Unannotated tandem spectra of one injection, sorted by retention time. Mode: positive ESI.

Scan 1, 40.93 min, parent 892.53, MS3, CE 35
strong (>30%): 674.547 875.487 729.431 630.342 701.302 711.216
medium (5-30%): 728.378 612.460 874.309 657.561 858.792 596.102 626.783 578.091

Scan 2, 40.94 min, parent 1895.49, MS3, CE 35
strong (>30%): 1851.570 1615.644 1818.292 1881.726 1785.864 1883.827 1847.435
medium (5-30%): 1845.919 1787.866 1872.029 1843.639 1873.516 1834.423 1840.347

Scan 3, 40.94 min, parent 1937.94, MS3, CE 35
strong (>30%): 1787.044 1870.761 1859.939 1893.470 1821.373 1885.572
medium (5-30%): 1853.995 1933.827 1914.565 1928.874 1806.795 1880.473 1822.311 1783.188

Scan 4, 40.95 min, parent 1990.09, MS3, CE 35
strong (>30%): 1975.081
medium (5-30%): 1890.174 1922.110 1968.156
weak (<5%): 1939.727 1951.473 1879.559 1958.733 1864.245 1971.127

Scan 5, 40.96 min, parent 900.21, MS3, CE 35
strong (>30%): 679.185 882.141
medium (5-30%): 835.930 827.098 670.168 856.735 891.220 736.343 545.609 735.721 873.629 613.526 840.922 836.749

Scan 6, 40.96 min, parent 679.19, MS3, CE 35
strong (>30%): 614.932 661.032 605.991 615.538 606.698 670.631
medium (5-30%): 669.988 413.441 397.182 577.618 545.217

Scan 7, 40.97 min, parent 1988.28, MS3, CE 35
strong (>30%): 1969.263 1891.293
medium (5-30%): 1886.630 1902.244 1984.480 1950.560 1846.814 1974.093 1760.595 1979.704 1839.087 1945.667 1982.801 1906.895

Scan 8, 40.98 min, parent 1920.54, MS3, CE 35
strong (>30%): 1891.983 1903.896 1871.637 1912.514 1762.748 1897.910
medium (5-30%): 1872.788 1866.311 1734.760 1867.440 1888.153 1874.443 1915.106 1603.173

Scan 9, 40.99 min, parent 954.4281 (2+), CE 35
strong (>30%): 1903.259
medium (5-30%): 1016.345 892.429 917.237 1891.868 1761.492 786.004 1031.790 991.454 1818.352 1743.516
weak (<5%): 1119.490 789.206 1104.581

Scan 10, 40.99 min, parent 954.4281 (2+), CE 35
strong (>30%): 892.429 1016.246 786.248 917.253 991.460 1104.602 1761.394 936.650
medium (5-30%): 804.141 1017.187 1662.424 893.578 1175.744 1762.453

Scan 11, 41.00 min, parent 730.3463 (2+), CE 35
strong (>30%): 692.835 986.373 801.347 655.269 659.465 858.396 1057.434 617.275 1185.401 638.539 1256.407 712.383
medium (5-30%): 527.243 863.602

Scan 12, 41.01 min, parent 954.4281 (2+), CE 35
strong (>30%): 1016.511 1017.398 892.498 917.272 918.245 893.547 1762.373 991.480 786.212 1105.691 937.497 992.597 1663.574
medium (5-30%): 1104.584

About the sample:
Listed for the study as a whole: food metagenome, blank sample
MS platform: LTQ-FT (Thermo Fisher Scientific)
This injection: food: Pork sausage Vienna; organism: food metagenome
Project: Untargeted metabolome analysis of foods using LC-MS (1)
